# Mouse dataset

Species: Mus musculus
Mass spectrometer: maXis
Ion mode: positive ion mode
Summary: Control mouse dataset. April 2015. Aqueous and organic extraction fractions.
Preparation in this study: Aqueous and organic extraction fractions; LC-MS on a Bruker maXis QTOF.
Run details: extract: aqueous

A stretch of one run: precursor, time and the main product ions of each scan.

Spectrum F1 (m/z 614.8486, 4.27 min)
Large (> 50 %) | 120.079 155.082 185.164
Medium (15–50 %) | 103.056 110.071 127.085 129.101 130.083 136.075 169.095 175.117 185.095 187.109 187.144 200.136 201.122 211.141 213.161 215.138 217.132 226.120 229.120 242.149 244.130 258.144 270.187 276.149 286.122 302.154 351.204 357.210 373.184 377.206 509.275 517.306 530.756

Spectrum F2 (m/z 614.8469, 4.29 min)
Large (> 50 %) | 120.079 129.102 155.080 185.162 201.123
Medium (15–50 %) | 110.070 127.086 130.080 136.074 147.114 173.126 177.112 186.167 187.110 197.126 199.181 213.160 215.138 217.135 226.119 229.119 229.156 240.173 243.129 244.133 245.128 253.165 258.146 268.164 270.185 302.147 351.206 373.180 377.198 389.259 585.344

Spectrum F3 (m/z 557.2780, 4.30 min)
Large (> 50 %) | 120.079 129.101 217.134
Medium (15–50 %) | 102.055 104.052 110.071 130.088 136.074 154.050 157.131 169.098 171.081 172.114 173.090 181.058 183.149 185.126 186.121 187.107 199.109 199.180 201.087 201.124 215.139 217.079 218.139 227.100 228.104 228.134 243.133 245.131 254.155 260.196 272.122 357.211 486.289

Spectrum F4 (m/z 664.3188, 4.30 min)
Large (> 50 %) | 120.081 185.127 215.136 217.075 228.134 233.164 261.157 390.201 622.029
Medium (15–50 %) | 129.102 136.074 143.118 155.086 185.086 186.084 186.125 187.145 188.072 197.130 201.124 203.096 213.085 225.114 229.112 243.131 256.152 285.156 302.153 314.196 327.170 333.185 391.214 413.215 416.200 474.161 493.234

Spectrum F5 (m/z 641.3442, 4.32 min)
Large (> 50 %) | 120.080 129.101 155.080 159.094 207.111 215.141 229.100 254.149 260.111 272.162 331.081 364.157 639.317
Medium (15–50 %) | 132.102 173.091 173.127 183.147 187.102 189.071 197.125 201.104 211.142 212.099 226.117 227.099 235.106 237.122 244.132 244.163 251.113 263.142 290.115 327.199 375.203 403.200 641.339

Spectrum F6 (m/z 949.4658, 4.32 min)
Large (> 50 %) | 949.474
Medium (15–50 %) | 169.133 175.072 186.084 215.138 229.118 266.109 287.131 289.097 300.154 308.190 322.169 326.148 326.202 333.158 342.131 358.167 370.225 380.116 381.177 404.126 413.214 443.228 454.239 473.139 491.158 502.226 535.214 650.248 679.406 707.321 717.317 737.396 781.350 947.425 947.507

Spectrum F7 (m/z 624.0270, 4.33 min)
Large (> 50 %) | 622.029
Small (≤ 15 %) | 477.989 540.004 558.015

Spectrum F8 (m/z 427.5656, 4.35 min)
Large (> 50 %) | 120.079 129.101
Medium (15–50 %) | 110.068 121.083 162.091 197.127 207.111 209.091 215.137 226.117 244.166
Small (≤ 15 %) | 102.056 128.066 144.080 159.090 175.116 191.115 195.119 199.104 201.122 211.146 217.077 218.099 226.148 233.167 235.109 244.131 249.119 250.123 263.116 268.163 288.201 332.198 343.202 344.232 415.182

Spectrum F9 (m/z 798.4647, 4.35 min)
Large (> 50 %) | 228.134 458.258
Medium (15–50 %) | 101.068 110.069 136.073 183.149 200.099 200.134 211.145 215.137 216.100 229.144 230.113 242.152 244.131 247.107 248.123 284.212 285.192 324.224 339.204 341.217 353.181 398.220 421.241 429.147 431.261 441.237 442.242 459.262 551.339 569.310 572.356 584.284 795.915 796.405

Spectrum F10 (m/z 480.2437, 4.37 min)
Large (> 50 %) | 187.144
Medium (15–50 %) | 110.070 120.082 155.081 187.073 199.182 200.139 209.099 215.139 227.112 227.174 249.120 277.117 284.123 336.173 397.208
Small (≤ 15 %) | 111.072 129.101 136.077 166.056 169.134 173.128 184.108 185.092 185.135 218.145 226.127 231.113 237.128 243.133 285.130 297.157 308.185 368.212 377.727 440.257

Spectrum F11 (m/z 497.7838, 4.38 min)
Large (> 50 %) | 187.143
Medium (15–50 %) | 120.080 136.073 143.118 169.134 215.139 229.154 354.211 371.238
Small (≤ 15 %) | 110.069 121.087 129.101 147.120 159.092 171.113 173.127 175.118 183.146 197.125 201.123 209.094 217.127 219.134 230.157 235.107 235.145 237.132 245.129 247.114 249.103 257.157 263.139 272.168 298.137 315.127 374.213

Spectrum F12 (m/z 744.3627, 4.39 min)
Large (> 50 %) | 260.087 283.176 402.160 529.276
Medium (15–50 %) | 129.102 145.057 186.122 215.103 247.109 248.115 284.181 286.104 315.128 331.122 384.150 515.245 530.278 615.318
Small (≤ 15 %) | 120.078 155.080 185.126 187.106 258.110 269.127 313.115 328.181 346.145 371.193 375.203 403.165 417.218 497.236 531.275 614.310 628.333 729.335

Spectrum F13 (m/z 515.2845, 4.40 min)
Large (> 50 %) | 110.072 120.080 129.100 143.116 171.110 201.123
Medium (15–50 %) | 115.088 136.074 159.091 173.126 183.109 184.109 185.164 186.122 191.115 197.127 198.090 199.104 202.128 203.108 212.105 227.104 227.174 228.134 231.111 235.114 243.140 270.181 271.058 275.212 301.187 323.163 340.187 382.670 429.280 486.304

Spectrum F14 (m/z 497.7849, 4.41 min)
Large (> 50 %) | 120.080 136.074 175.119 187.143 229.151
Medium (15–50 %) | 103.054 110.068 121.079 129.101 130.082 132.079 142.122 143.117 159.091 169.133 171.112 173.126 185.127 197.128 201.123 215.136 217.090 227.096 235.140 245.129 253.091 257.160 260.096 282.144 298.173 328.164 354.214 355.210 374.210 407.225 454.203

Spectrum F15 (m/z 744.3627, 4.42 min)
Large (> 50 %) | 129.101 283.175 529.279
Medium (15–50 %) | 186.122 247.111 260.087 328.188 331.125 346.143 357.142 384.153 402.162 515.248 530.277
Small (≤ 15 %) | 110.070 147.112 155.082 183.149 185.085 200.104 201.119 244.086 249.128 258.109 259.104 261.089 284.180 313.112 356.154 371.203 382.243 399.186 399.234 414.232 445.209 516.250

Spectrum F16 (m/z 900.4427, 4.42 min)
Large (> 50 %) | 229.154 260.125
Medium (15–50 %) | 129.102 143.116 187.104 203.102 215.137 217.121 230.161 242.113 261.130 345.213 346.213 373.210 374.210 472.276 786.871 900.439
Small (≤ 15 %) | 120.078 157.094 159.086 175.107 240.124 245.125 283.181 341.220 377.216 392.241 543.263 668.384 703.244 767.378 776.345 786.356 789.364 897.444

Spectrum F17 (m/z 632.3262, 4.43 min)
Large (> 50 %) | 120.079 155.081 173.092 199.109 201.121
Medium (15–50 %) | 102.055 110.070 129.102 136.074 143.078 159.090 173.129 175.121 183.147 185.128 186.092 201.088 211.142 213.085 214.156 243.132 247.108 251.149 258.103 258.148 263.132 271.143 315.173 330.141 376.153 387.172 409.210 429.224 506.254 515.323 537.279

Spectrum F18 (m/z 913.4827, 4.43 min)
Large (> 50 %) | 244.163 327.129 529.259
Medium (15–50 %) | 120.078 136.078 138.053 175.118 180.099 185.088 197.122 212.105 215.138 244.120 245.169 255.062 292.125 328.116 341.190 442.220 456.167 498.728 530.259 539.263 628.332 638.797 728.414 733.371 748.338 803.434 868.457 910.438
Small (≤ 15 %) | 283.166 327.189 395.216 512.332 754.345

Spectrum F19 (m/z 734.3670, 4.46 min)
Large (> 50 %) | 129.100 183.148 197.129 199.072 681.351
Medium (15–50 %) | 136.076 156.073 157.134 159.093 169.133 175.119 185.092 185.164 211.142 213.087 216.100 229.152 242.151 243.133 244.133 254.153 257.126 282.147 283.103 309.121 327.128 345.135 354.137 357.178 395.194 421.239 471.218 487.258 497.214 586.267 682.345

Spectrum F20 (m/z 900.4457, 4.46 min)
Large (> 50 %) | 147.074 229.155 318.170
Medium (15–50 %) | 110.074 120.078 126.059 129.102 136.076 143.119 175.122 188.114 199.105 229.117 242.113 255.050 260.123 261.120 317.092 343.139 345.213 361.157 410.229 417.185 420.187 429.249 454.267 455.255 473.239 523.281 540.242 619.233 635.287 650.347 718.065 751.368 898.461

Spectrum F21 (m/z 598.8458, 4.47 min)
Large (> 50 %) | 157.133 185.128 242.149 342.129
Medium (15–50 %) | 129.101 143.117 211.142 257.157 327.237 343.135 392.210 427.216 455.213 489.269
Small (≤ 15 %) | 110.072 120.080 131.116 136.075 158.134 159.077 169.100 183.147 197.127 201.120 227.101 229.116 233.125 243.151 244.090 258.144 275.170 300.159 355.233 421.732 456.215 568.293

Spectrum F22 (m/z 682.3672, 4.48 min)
Large (> 50 %) | 173.127 201.122 271.058
Medium (15–50 %) | 102.052 110.071 129.100 136.075 159.086 171.149 174.132 183.151 187.141 229.116 259.091 272.060 358.161 400.217 429.232 457.236 502.249 622.034
Small (≤ 15 %) | 120.080 137.074 157.100 169.131 187.105 197.127 202.080 202.125 226.116 237.138 240.129 243.131 256.162 541.282 572.244

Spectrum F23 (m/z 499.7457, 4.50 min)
Large (> 50 %) | 136.075 201.124
Medium (15–50 %) | 102.052 120.079 129.102 141.101 147.112 156.100 202.125 217.082 251.100 278.153 380.142
Small (≤ 15 %) | 110.071 116.072 130.088 137.081 153.064 159.115 169.096 173.128 184.097 185.092 187.108 189.085 197.126 199.176 211.143 213.086 215.138 227.173 229.152 244.166 270.124 300.151 301.189

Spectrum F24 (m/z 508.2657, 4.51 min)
Large (> 50 %) | 120.080 129.102 171.148 331.080
Medium (15–50 %) | 110.070 121.081 136.075 143.114 158.093 169.096 175.117 177.101 185.164 199.143 217.134 218.097 219.146 220.150 227.131 230.153 232.138 233.134 233.164 234.128 247.143 255.143 270.103 323.180 332.085 334.085 342.108 365.189 379.205 419.660 492.289 504.196

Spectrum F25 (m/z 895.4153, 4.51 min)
Large (> 50 %) | 136.074 181.095 229.151 292.129 522.271
Medium (15–50 %) | 129.101 130.084 137.077 143.117 147.109 183.111 197.121 199.077 217.132 242.111 242.146 245.130 260.129 264.133 270.173 278.152 293.128 299.179 345.208 353.152 373.208 405.209 422.230 425.214 471.242 472.270 523.279 675.299 886.374 892.464 895.416

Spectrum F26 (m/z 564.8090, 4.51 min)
Large (> 50 %) | 120.080 143.115 159.092 171.112 197.130 201.120 202.127 286.136
Medium (15–50 %) | 104.054 110.069 129.103 136.074 141.102 155.082 157.099 172.112 173.128 183.150 185.091 187.105 195.109 200.139 211.144 215.140 235.116 242.151 243.141 245.129 263.100 314.135 325.110 358.149 360.160 471.265 489.253 562.322

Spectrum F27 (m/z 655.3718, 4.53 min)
Large (> 50 %) | 120.080 147.075 212.103 215.136 260.159 296.191 471.254
Medium (15–50 %) | 110.070 129.100 130.048 136.075 143.120 147.111 171.110 175.116 187.106 187.141 199.178 200.101 201.121 213.092 213.097 229.153 244.100 245.131 268.165 297.156 325.188 326.189 339.210 357.242 385.239 472.263 499.285 537.316 627.350

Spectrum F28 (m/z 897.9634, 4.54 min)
Large (> 50 %) | 136.076 229.154 292.129 373.209 522.273
Medium (15–50 %) | 120.078 129.103 159.076 181.093 185.096 203.101 217.077 217.144 219.075 242.111 242.150 260.124 275.100 278.150 293.133 342.205 345.210 359.192 405.208 425.217 444.276 472.270 523.278 524.266 567.332 585.271 894.398 894.923 895.409 895.914 896.421

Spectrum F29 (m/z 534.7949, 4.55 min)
Large (> 50 %) | 110.071 120.081 129.102 155.078 157.132 195.084 197.130 292.141
Medium (15–50 %) | 136.074 147.112 159.088 187.141 201.122 204.134 213.086 215.141 216.095 217.130 223.152 226.086 226.113 226.151 245.125 251.147 261.155 287.055 293.142 308.168 336.161 344.148 374.168 377.229 389.212 405.219 457.209 503.256

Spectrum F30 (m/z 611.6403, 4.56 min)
Large (> 50 %) | 173.128
Medium (15–50 %) | 120.080 129.102 136.077 201.121
Small (≤ 15 %) | 91.053 110.072 126.055 128.103 130.086 137.078 143.085 143.121 147.113 159.091 174.131 175.116 197.125 199.181 200.075 200.137 212.102 215.141 226.114 228.160 244.169 245.133 260.194 262.111 286.142 316.174 344.169 392.142 472.694 583.322 601.331

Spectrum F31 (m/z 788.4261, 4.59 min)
Large (> 50 %) | 129.100 136.076 201.122 207.109 215.135 231.112 242.146 244.090 272.159 299.172 350.132 370.212 389.218 419.231 472.250 489.277 517.282
Medium (15–50 %) | 120.083 214.161 243.149 247.110 271.059 273.163 302.145 328.130 342.212 344.192 361.219 387.173 420.229 435.228 587.271 614.325 660.335 660.839 788.424

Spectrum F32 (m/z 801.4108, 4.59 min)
Large (> 50 %) | 171.110 284.196
Medium (15–50 %) | 110.071 143.115 201.124 207.109 213.163 215.141 229.117 300.153 328.183 329.195 358.161 361.221 383.261 384.262 443.253 486.226 498.290 570.304 611.366 616.334 799.353
Small (≤ 15 %) | 102.052 175.117 187.106 215.107 216.097 231.132 287.106 342.175 344.144 355.169 641.357 740.451 779.904

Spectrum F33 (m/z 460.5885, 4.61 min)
Large (> 50 %) | 120.080 129.101 207.111
Medium (15–50 %) | 110.071 147.111 209.091 215.138 219.107 226.118 235.105 244.129 244.164 245.172 249.121 277.119
Small (≤ 15 %) | 121.083 144.080 157.129 159.111 162.090 183.148 187.142 189.101 191.120 208.113 217.093 217.136 233.165 243.135 283.058 297.151 334.137 364.151 390.198 396.226 414.240

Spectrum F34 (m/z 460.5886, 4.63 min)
Large (> 50 %) | 120.080 129.102 207.112
Medium (15–50 %) | 147.112 215.137 226.117 235.108 244.129 244.164 249.123 277.117
Small (≤ 15 %) | 103.052 110.070 111.096 121.083 130.086 144.083 162.091 174.126 186.084 187.145 191.115 197.127 200.168 208.116 209.091 209.127 219.111 226.152 243.134 261.157 315.164 325.189 334.139 364.149 415.231

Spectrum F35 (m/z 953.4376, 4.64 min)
Large (> 50 %) | 244.163 913.459 913.959 914.462
Medium (15–50 %) | 914.966
Small (≤ 15 %) | 120.079 129.101 136.075 173.090 203.098 204.091 217.133 226.159 245.084 245.122 245.169 253.135 258.111 271.061 342.208 429.719 438.730 457.233 611.281 652.306 652.786 660.812 664.302 775.401 777.428 804.399 862.793 904.945 914.111 915.459 950.448

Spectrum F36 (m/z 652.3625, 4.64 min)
Large (> 50 %) | 175.120 185.164 213.159 227.102 495.762
Medium (15–50 %) | 120.080 129.099 136.076 159.089 183.147 187.141 199.105 201.123 213.086 214.166 215.135 243.134 244.161 249.164 251.101 288.204 314.206 315.208 327.201 328.147 340.186 471.249 488.282 496.265 496.766 537.781 546.283 650.334 650.385
Small (≤ 15 %) | 364.160 400.225

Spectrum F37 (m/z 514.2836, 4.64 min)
Large (> 50 %) | 110.070 143.080 201.123 213.085
Medium (15–50 %) | 103.055 104.052 120.078 129.101 130.085 136.074 159.091 173.127 183.114 185.092 187.106 200.139 202.126 214.097 215.103 215.136 228.135 229.120 244.162 271.061 298.178 301.184 302.187 326.170 343.162 344.146 397.253 398.200 413.249 429.281 441.197 462.262

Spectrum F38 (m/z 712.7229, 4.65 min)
Large (> 50 %) | 110.069 129.101 157.133 187.104 201.123 261.155 263.137 292.139 405.221
Medium (15–50 %) | 120.080 141.100 155.082 159.093 187.143 215.137 217.080 217.127 226.084 226.122 228.134 240.130 243.105 244.131 271.060 312.193 344.138 372.187 389.219 486.244 503.248 504.276 560.804 588.299 617.351 651.039 653.335

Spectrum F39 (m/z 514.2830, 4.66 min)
Large (> 50 %) | 173.126 201.122 213.087
Medium (15–50 %) | 104.051 110.070 129.102 130.085 143.081 155.079 173.090 185.090 187.108 191.083 228.135 229.119 244.162 301.184 343.160 344.148 345.149 429.284 441.194 462.264
Small (≤ 15 %) | 147.113 199.145 202.127 223.156 242.148 299.182 320.173 341.211 372.181 416.217 456.249 457.248 466.214

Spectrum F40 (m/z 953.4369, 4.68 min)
Large (> 50 %) | 244.165 913.461 913.960
Medium (15–50 %) | 155.078 159.093 226.156 914.450 914.962
Small (≤ 15 %) | 119.047 126.054 129.101 136.076 147.114 156.077 227.175 238.122 245.133 271.058 332.156 343.236 420.232 438.720 445.209 547.298 560.299 568.274 572.271 592.804 604.260 621.267 651.813 652.814 661.300 700.361 915.468 950.443
